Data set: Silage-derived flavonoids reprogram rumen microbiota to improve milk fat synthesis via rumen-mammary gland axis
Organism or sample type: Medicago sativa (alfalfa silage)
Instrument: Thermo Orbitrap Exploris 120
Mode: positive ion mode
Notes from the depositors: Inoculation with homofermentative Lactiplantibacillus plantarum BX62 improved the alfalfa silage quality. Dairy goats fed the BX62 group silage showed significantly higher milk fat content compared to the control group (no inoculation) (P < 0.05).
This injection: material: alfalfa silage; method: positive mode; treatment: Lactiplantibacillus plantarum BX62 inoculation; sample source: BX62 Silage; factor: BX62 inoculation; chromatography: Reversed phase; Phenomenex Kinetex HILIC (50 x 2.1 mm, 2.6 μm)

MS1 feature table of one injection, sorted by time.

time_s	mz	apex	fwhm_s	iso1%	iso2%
229	363.1566	2.7e6	5	-	-
229	631.3830	1.2e6	5	-	-
229	395.2404	9.5e6	8	-	-
229	455.3521	2.9e6	5	31	-
229	229.1797	2.1e6	3	-	-
229	424.2846	1.5e6	3	-	-
229	473.3634	1.3e6	7	-	-
229	325.2002	7.5e6	6	17	-
229	425.2876	2.9e6	7	-	-
229	649.3940	2.3e6	4	44	-
229	689.3876	2.0e6	4	48	-
229	288.2896	1.7e6	3	-	-
229	667.4045	1.3e6	3	43	-
230	813.4628	8.3e6	4	47	15
230	239.1252	5.2e6	3	13	-
230	249.1847	3.6e6	4	19	-
230	365.1723	3.1e6	9	26	-
230	181.1221	2.8e6	4	-	-
230	835.4450	2.7e6	4	43	-
230	775.3872	2.1e6	4	43	-
230	385.2929	2.0e6	4	-	-
230	199.1327	2.0e6	3	-	-
230	677.4236	1.9e6	11	48	-
230	267.1954	1.8e6	4	-	-
230	681.3846	1.7e6	3	-	-
230	370.2582	1.5e6	6	-	-
230	770.4320	1.4e6	5	44	-
230	344.2430	5.3e6	8	21	-
230	314.2688	4.6e6	6	22	-
230	374.2902	3.1e6	5	-	-
230	103.0864	2.5e6	4	-	-
230	703.3665	2.2e6	4	38	-
230	74.0600	1.8e6	10	-	-
230	217.1433	1.7e6	3	-	-
230	663.3738	1.6e6	4	40	-
230	263.2004	1.5e6	8	-	-
230	469.3316	1.5e6	4	-	-
231	213.1484	7.7e6	3	10	-
231	347.1490	3.1e6	3	25	-
231	255.1953	2.5e6	5	-	-
231	369.3146	2.5e6	4	26	-
231	396.2440	2.0e6	9	-	-
231	381.1886	1.9e6	8	-	-
231	177.1272	1.6e6	5	-	-
231	425.3380	1.6e6	3	-	-
231	681.4549	7.2e6	3	35	-
231	693.4185	6.4e6	3	46	11
231	280.1541	6.4e6	3	14	-
231	683.4700	6.1e6	2	30	-
231	653.4261	3.7e6	3	44	-
231	376.2326	2.4e6	7	-	-
231	330.2636	2.4e6	3	-	-
231	339.2526	2.1e6	13	-	-
231	289.1409	1.8e6	3	-	-
231	173.1170	1.8e6	3	-	-
231	319.1881	1.6e6	4	-	-
231	302.1359	1.4e6	3	-	-
231	425.3778	1.2e6	4	-	-
231	441.3727	5.9e6	4	34	-
231	269.2110	5.0e6	3	19	-
231	635.4154	3.2e6	3	36	-
231	251.2004	3.2e6	3	15	-
231	443.3887	2.4e6	3	34	-
231	275.1621	2.3e6	3	-	-
231	345.3000	2.2e6	4	-	-
231	459.3833	1.4e6	3	37	-
232	329.2322	7.5e6	5	19	-
232	286.3104	7.0e6	4	20	-
232	287.2216	3.8e6	3	-	-
232	223.1691	2.1e6	5	-	-
232	375.2741	1.8e6	4	-	-
232	663.4443	1.7e6	3	40	-
232	279.2680	1.7e6	3	-	-
232	193.1585	1.5e6	3	-	-
232	474.2855	1.4e6	6	-	-
232	155.1065	1.4e6	6	-	-
232	479.0976	1.3e6	4	-	-
232	291.2679	9.4e6	6	23	-
232	289.2373	9.3e6	3	17	-
232	397.2563	4.3e6	5	23	-
232	347.3157	3.9e6	3	24	-
232	361.2346	3.2e6	13	22	-
232	329.3051	1.9e6	3	-	-
232	327.1934	1.7e6	3	-	-
232	385.2716	1.3e6	3	-	-
232	356.2794	7.6e6	3	24	-
232	378.2614	7.3e6	3	22	-
232	228.1957	5.8e6	3	16	-
232	442.3165	3.7e6	6	30	-
232	217.1949	3.7e6	3	-	-
232	462.2699	3.6e6	7	28	-
232	250.1776	3.4e6	3	-	-
232	345.1673	2.3e6	5	-	-
232	825.4266	1.4e6	5	49	-
233	552.3322	5.2e6	3	35	-
233	811.4474	3.5e6	4	50	-
233	518.3485	2.9e6	3	28	-
233	305.1739	2.3e6	6	-	-
233	493.3888	1.7e6	3	-	-
233	411.2723	1.6e6	7	-	-
